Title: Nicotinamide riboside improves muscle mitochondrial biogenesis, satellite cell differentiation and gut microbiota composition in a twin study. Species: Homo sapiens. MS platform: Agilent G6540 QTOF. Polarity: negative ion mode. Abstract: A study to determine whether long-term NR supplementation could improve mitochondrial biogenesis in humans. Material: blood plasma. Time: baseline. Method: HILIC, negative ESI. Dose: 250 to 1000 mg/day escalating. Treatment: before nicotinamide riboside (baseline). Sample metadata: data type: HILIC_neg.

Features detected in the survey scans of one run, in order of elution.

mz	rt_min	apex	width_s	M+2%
523.001	5.80	9.0e2	27	-
250.994	5.80	8.9e2	4	-
609.000	5.80	8.8e2	15	-
416.996	5.80	8.7e2	6	-
618.998	5.80	8.5e2	13	-
652.999	5.80	8.0e2	19	-
538.992	5.80	7.9e2	6	-
334.989	5.80	7.7e2	6	-
549.000	5.81	9.8e2	35	-
586.998	5.81	9.7e2	4	-
574.995	5.81	8.7e2	18	-
737.000	5.81	8.1e2	11	-
519.000	5.81	7.7e2	2	-
440.996	5.82	1.1e3	65	-
134.865	5.82	9.3e2	35	-
336.993	5.82	9.0e2	18	-
563.000	5.82	8.9e2	26	-
552.998	5.82	8.4e2	10	-
783.007	5.83	8.0e2	12	-
358.992	5.84	1.2e3	4	-
458.993	5.84	1.1e3	13	-
300.992	5.84	9.1e2	35	-
340.994	5.84	8.0e2	5	-
383.000	5.85	9.7e2	7	-
400.996	5.85	8.5e2	23	-
811.006	5.85	8.4e2	20	-
342.990	5.85	7.9e2	11	-
318.992	5.85	7.8e2	5	-
368.994	5.86	9.9e2	4	-
286.981	5.86	8.0e2	5	-
226.996	5.87	1.1e3	11	-
408.991	5.87	1.0e3	4	-
446.992	5.87	9.4e2	5	-
547.000	5.87	8.4e2	6	-
302.990	5.87	8.4e2	9	-
420.994	5.88	9.1e2	18	-
378.999	5.88	8.9e2	7	-
500.988	5.89	8.2e2	6	-
374.996	5.89	7.8e2	7	-
484.991	5.90	8.5e2	7	-
544.997	5.90	8.2e2	26	-
533.000	5.90	7.8e2	6	-
318.984	5.90	7.7e2	3	-
422.995	5.91	9.2e2	16	-
579.000	5.91	7.8e2	15	-
505.005	5.92	1.0e3	6	-
354.985	5.92	9.2e2	9	-
388.990	5.92	8.6e2	2	-
536.999	5.92	8.0e2	9	-
550.998	5.92	8.0e2	15	-
632.999	5.93	9.7e2	54	-
613.005	5.93	8.4e2	12	-
631.001	5.93	8.3e2	34	-
373.003	5.93	8.3e2	7	-
616.998	5.93	8.2e2	35	-
714.997	5.93	7.9e2	4	-
399.000	5.93	7.8e2	7	-
586.999	5.93	7.7e2	9	-
186.038	5.94	9.1e2	4	-
524.997	5.94	8.5e2	15	-
404.999	5.94	8.1e2	24	-
516.997	5.94	8.0e2	25	-
344.984	5.94	7.9e2	7	-
446.996	5.94	7.8e2	13	-
746.999	5.94	7.8e2	24	-
619.003	5.95	9.6e2	16	-
314.992	5.95	9.4e2	9	-
406.992	5.95	8.8e2	17	-
471.000	5.95	8.5e2	9	-
424.997	5.95	8.0e2	4	-
452.999	5.96	9.6e2	19	-
474.998	5.96	9.5e2	14	-
486.996	5.96	7.8e2	12	-
388.997	5.96	7.7e2	12	-
554.996	5.97	9.1e2	6	-
490.996	5.98	8.4e2	19	-
520.993	5.99	9.7e2	26	-
470.992	5.99	8.8e2	14	-
438.997	5.99	8.4e2	9	-
398.992	6.00	9.7e2	9	-
318.988	6.00	7.9e2	5	-
322.996	6.00	7.8e2	6	-
242.988	6.01	9.4e2	17	-
426.987	6.01	8.8e2	5	-
506.995	6.01	7.7e2	24	-
467.000	6.03	9.2e2	10	-
394.992	6.03	8.1e2	10	-
566.995	6.03	8.1e2	10	-
583.000	6.03	8.1e2	20	-
300.996	6.03	7.8e2	6	-
558.995	6.05	9.3e2	20	-
482.997	6.05	9.0e2	32	-
379.002	6.05	8.0e2	5	-
454.999	6.06	1.1e3	15	-
226.993	6.06	1.1e3	6	-
408.994	6.06	1.0e3	49	-
332.999	6.06	9.9e2	9	-
434.999	6.06	8.1e2	6	-
699.001	6.06	8.0e2	26	-
386.992	6.06	7.7e2	20	-
324.994	6.07	1.0e3	29	-
628.998	6.07	9.7e2	14	-
518.991	6.07	9.1e2	4	-
644.996	6.07	8.9e2	15	-
532.996	6.07	8.8e2	24	-
338.993	6.07	8.5e2	4	-
304.988	6.07	7.9e2	17	-
340.999	6.08	1.1e3	13	-
540.996	6.08	9.4e2	15	-
466.989	6.08	8.1e2	5	-
569.003	6.09	8.5e2	10	-
494.990	6.10	8.5e2	17	-
586.994	6.11	8.0e2	7	-
410.994	6.12	7.9e2	17	-
432.996	6.13	9.3e2	18	-
530.999	6.13	9.1e2	12	-
454.993	6.13	8.3e2	10	-
438.989	6.13	7.9e2	6	-
515.000	6.14	8.7e2	10	-
567.001	6.15	8.9e2	23	-
412.995	6.15	8.7e2	9	-
434.992	6.15	8.3e2	4	-
402.999	6.15	8.3e2	16	-
547.002	6.16	9.0e2	29	-
318.985	6.16	8.8e2	14	-
603.004	6.17	8.3e2	11	-
250.995	6.18	8.5e2	10	-
468.997	6.18	8.1e2	20	-
406.998	6.18	7.9e2	6	-
634.998	6.18	7.7e2	26	-
374.992	6.20	1.1e3	16	-
324.993	6.20	8.7e2	4	-
420.992	6.21	8.9e2	4	-
479.004	6.21	8.2e2	3	-
584.995	6.21	7.9e2	10	-
436.993	6.22	9.0e2	10	-
424.996	6.22	8.8e2	20	-
298.997	6.22	8.1e2	5	-
370.997	6.23	8.5e2	17	-
342.986	6.24	1.1e3	23	-
530.997	6.24	9.0e2	10	-
304.999	6.24	9.0e2	6	-
259.000	6.24	8.6e2	12	-
418.994	6.25	1.0e3	6	-
478.996	6.25	8.9e2	17	-
366.994	6.25	8.2e2	10	-
540.990	6.25	7.9e2	12	-
398.996	6.25	7.7e2	10	-
170.990	6.26	1.0e3	26	-
450.997	6.26	9.9e2	14	-
484.997	6.26	9.6e2	28	-
400.998	6.26	9.5e2	6	-
458.990	6.26	9.3e2	12	-
284.995	6.26	8.9e2	9	-
433.000	6.26	8.7e2	5	-
226.996	6.26	8.6e2	3	-
402.995	6.26	8.4e2	4	-
281.038	6.26	8.2e2	4	-
434.995	6.26	8.0e2	15	-
679.001	6.26	7.8e2	46	-
344.988	6.26	7.8e2	13	-
353.001	6.27	9.6e2	4	-
302.989	6.27	9.4e2	7	-
274.995	6.27	9.0e2	7	-
649.001	6.27	8.8e2	20	-
516.998	6.27	8.8e2	15	-
230.987	6.27	8.7e2	12	-
438.996	6.27	8.7e2	10	-
448.999	6.27	8.6e2	20	-
683.009	6.27	8.2e2	3	-
340.997	6.27	8.2e2	4	-
430.998	6.27	8.1e2	28	-
464.990	6.27	8.1e2	10	-
389.001	6.27	8.0e2	12	-
687.000	6.27	7.7e2	5	-
502.998	6.28	1.0e3	24	-
390.996	6.28	1.0e3	19	-
500.997	6.28	1.0e3	19	-
384.994	6.28	9.4e2	9	-
480.994	6.28	9.0e2	11	-
452.994	6.28	8.8e2	16	-
486.998	6.28	7.9e2	13	-
322.994	6.28	7.9e2	18	-
605.001	6.28	7.7e2	17	-
636.990	6.28	7.7e2	6	-
324.993	6.29	9.8e2	40	-
338.994	6.29	9.4e2	7	-
488.993	6.29	9.2e2	35	-
751.008	6.29	8.2e2	13	-
558.994	6.29	8.1e2	15	-
314.992	6.30	9.8e2	34	-
318.983	6.30	9.5e2	7	-
553.002	6.30	9.2e2	4	-
350.992	6.30	8.9e2	20	-
515.002	6.30	8.9e2	7	-
504.999	6.30	8.2e2	13	-
523.002	6.31	9.4e2	9	-
420.995	6.31	9.1e2	12	-
456.993	6.31	8.7e2	13	-
428.994	6.31	8.4e2	28	-
